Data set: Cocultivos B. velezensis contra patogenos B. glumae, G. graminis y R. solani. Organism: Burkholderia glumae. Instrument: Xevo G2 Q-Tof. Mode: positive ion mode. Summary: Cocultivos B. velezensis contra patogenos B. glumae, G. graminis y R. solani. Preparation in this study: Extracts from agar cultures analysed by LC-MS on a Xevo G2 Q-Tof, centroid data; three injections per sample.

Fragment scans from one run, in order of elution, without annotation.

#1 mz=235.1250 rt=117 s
1) (222.106) 3
2) (220.091) 9
3) (217.120) 4
4) (206.104) 5
5) (172.087) 3
6) (166.068) 4
7) (153.073) 4
8) (150.975) 4
9) (149.058) 3
10) (146.088) 5
11) (138.067) 3
12) (133.915) 4
13) (132.904) 5
14) (124.064) 3
15) (123.058) 5
16) (121.049) 4
17) (116.069) 4
18) (111.078) 6
19) (110.074) 100
20) (94.032) 5
21) (93.050) 26
22) (92.055) 3
23) (91.060) 10
24) (83.061) 7
25) (82.981) 3
26) (82.056) 22
27) (81.050) 9
28) (81.043) 4

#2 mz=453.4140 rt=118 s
1) (407.184) 4
2) (336.336) 21
3) (317.836) 4
4) (302.067) 4
5) (226.237) 4
6) (209.132) 3
7) (189.107) 4
8) (188.142) 7
9) (175.140) 7
10) (159.122) 9
11) (158.118) 19
12) (140.112) 86
13) (139.123) 4
14) (128.107) 6
15) (122.104) 8
16) (112.118) 6
17) (112.079) 4
18) (101.086) 12
19) (100.079) 100
20) (98.102) 18
21) (97.093) 6
22) (95.088) 7
23) (93.075) 3
24) (88.078) 22
25) (86.067) 6
26) (84.048) 4
27) (82.068) 6
28) (72.084) 16

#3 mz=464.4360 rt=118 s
1) (425.346) 8
2) (326.310) 24
3) (301.026) 8
4) (288.104) 8
5) (259.247) 10
6) (253.121) 8
7) (229.126) 10
8) (209.126) 9
9) (208.161) 8
10) (207.157) 39
11) (204.144) 11
12) (181.132) 8
13) (180.014) 8
14) (173.097) 13
15) (169.108) 8
16) (151.093) 9
17) (150.113) 13
18) (139.126) 100
19) (137.109) 15
20) (136.083) 8
21) (136.061) 7
22) (122.101) 8
23) (122.062) 11
24) (121.085) 9
25) (109.074) 9
26) (96.087) 9
27) (95.065) 10
28) (70.071) 9

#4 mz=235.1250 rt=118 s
1) (219.096) 5
2) (178.081) 3
3) (164.104) 5
4) (163.112) 16
5) (162.111) 4
6) (151.919) 4
7) (150.025) 15
8) (149.074) 8
9) (136.102) 4
10) (135.103) 5
11) (134.082) 4
12) (126.055) 5
13) (124.115) 5
14) (121.083) 3
15) (121.047) 15
16) (120.073) 4
17) (120.050) 4
18) (119.089) 5
19) (110.075) 100
20) (108.969) 4
21) (99.032) 4
22) (95.071) 3
23) (93.048) 25
24) (84.051) 4
25) (83.063) 16
26) (82.054) 12
27) (81.049) 21
28) (70.068) 7

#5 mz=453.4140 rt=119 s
1) (435.398) 9
2) (366.350) 4
3) (366.334) 13
4) (336.335) 23
5) (312.890) 5
6) (267.092) 3
7) (215.130) 4
8) (211.081) 3
9) (158.122) 9
10) (141.109) 9
11) (140.111) 79
12) (139.121) 4
13) (122.100) 6
14) (112.116) 3
15) (107.071) 3
16) (102.094) 5
17) (101.082) 5
18) (100.079) 100
19) (97.094) 18
20) (95.088) 5
21) (93.077) 4
22) (91.057) 5
23) (88.081) 13
24) (83.090) 3
25) (82.068) 9
26) (72.084) 16
27) (70.071) 6
28) (69.074) 11

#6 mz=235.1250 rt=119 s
1) (217.106) 3
2) (207.147) 3
3) (182.054) 6
4) (168.928) 3
5) (163.112) 5
6) (162.113) 6
7) (162.100) 3
8) (154.073) 5
9) (149.073) 4
10) (147.048) 4
11) (135.105) 5
12) (134.895) 3
13) (134.063) 5
14) (130.070) 6
15) (126.081) 4
16) (121.078) 3
17) (121.042) 3
18) (111.077) 5
19) (110.076) 100
20) (109.048) 3
21) (108.081) 3
22) (104.068) 3
23) (96.081) 3
24) (95.063) 3
25) (93.051) 29
26) (83.066) 20
27) (81.047) 11
28) (70.065) 8

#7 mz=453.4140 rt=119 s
1) (453.416) 5
2) (436.391) 3
3) (394.251) 3
4) (366.353) 12
5) (336.339) 35
6) (293.092) 3
7) (280.271) 13
8) (260.220) 4
9) (227.141) 4
10) (224.097) 4
11) (182.157) 3
12) (158.124) 15
13) (141.114) 15
14) (140.112) 79
15) (136.075) 3
16) (122.101) 7
17) (109.100) 13
18) (102.099) 7
19) (101.081) 3
20) (100.079) 100
21) (97.098) 10
22) (97.067) 4
23) (96.093) 5
24) (95.089) 10
25) (82.071) 10
26) (72.084) 9
27) (71.074) 3
28) (70.067) 17

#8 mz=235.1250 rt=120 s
1) (209.082) 3
2) (203.110) 3
3) (193.175) 3
4) (189.079) 3
5) (172.901) 4
6) (168.039) 3
7) (162.103) 9
8) (159.092) 3
9) (156.040) 4
10) (154.074) 6
11) (153.076) 3
12) (149.069) 3
13) (148.057) 4
14) (135.098) 7
15) (133.076) 4
16) (130.062) 11
17) (121.042) 3
18) (111.074) 6
19) (110.075) 100
20) (108.047) 3
21) (94.046) 4
22) (93.052) 27
23) (84.063) 8
24) (83.062) 20
25) (82.055) 3
26) (81.041) 5
27) (71.069) 5
28) (70.070) 6

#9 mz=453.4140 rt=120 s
1) (434.378) 5
2) (366.339) 13
3) (336.335) 17
4) (324.201) 3
5) (294.331) 3
6) (279.239) 3
7) (234.112) 3
8) (225.214) 6
9) (183.158) 6
10) (168.140) 4
11) (158.119) 7
12) (153.085) 3
13) (141.112) 3
14) (140.110) 100
15) (107.079) 3
16) (102.098) 6
17) (100.079) 62
18) (97.097) 5
19) (95.086) 4
20) (93.076) 6
21) (89.080) 4
22) (88.088) 3
23) (88.078) 17
24) (82.069) 14
25) (81.076) 3
26) (79.054) 5
27) (72.086) 13
28) (70.071) 10

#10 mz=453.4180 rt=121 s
1) (366.370) 9
2) (366.344) 5
3) (336.332) 6
4) (309.151) 5
5) (296.297) 5
6) (259.989) 5
7) (158.124) 13
8) (149.096) 6
9) (140.109) 43
10) (137.096) 6
11) (135.031) 6
12) (128.113) 5
13) (122.103) 9
14) (121.069) 6
15) (112.098) 5
16) (111.094) 5
17) (111.083) 6
18) (100.078) 100
19) (98.094) 10
20) (97.095) 10
21) (94.070) 19
22) (88.079) 11
23) (85.107) 5
24) (82.070) 12
25) (72.083) 5
26) (70.072) 16
27) (67.059) 5
28) (54.051) 5

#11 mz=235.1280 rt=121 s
1) (217.117) 3
2) (195.113) 3
3) (179.114) 3
4) (178.926) 3
5) (163.150) 5
6) (156.986) 3
7) (154.080) 14
8) (149.072) 10
9) (146.078) 3
10) (145.051) 4
11) (144.088) 3
12) (130.071) 10
13) (127.050) 3
14) (125.076) 3
15) (122.089) 3
16) (121.081) 8
17) (119.053) 3
18) (111.078) 8
19) (110.076) 100
20) (105.078) 3
21) (95.063) 3
22) (93.047) 25
23) (92.050) 4
24) (91.062) 3
25) (90.004) 3
26) (83.061) 32
27) (82.059) 13
28) (81.050) 15

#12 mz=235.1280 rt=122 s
1) (235.124) 6
2) (194.072) 6
3) (191.089) 4
4) (176.074) 9
5) (164.109) 3
6) (161.076) 3
7) (158.063) 5
8) (153.026) 3
9) (133.917) 6
10) (133.069) 3
11) (132.051) 3
12) (130.071) 16
13) (128.058) 3
14) (125.991) 6
15) (123.093) 4
16) (121.046) 9
17) (118.069) 4
18) (111.076) 12
19) (110.076) 100
20) (97.020) 4
21) (95.064) 5
22) (94.052) 6
23) (93.050) 22
24) (83.063) 6
25) (82.084) 4
26) (82.058) 16
27) (81.052) 16
28) (70.064) 13
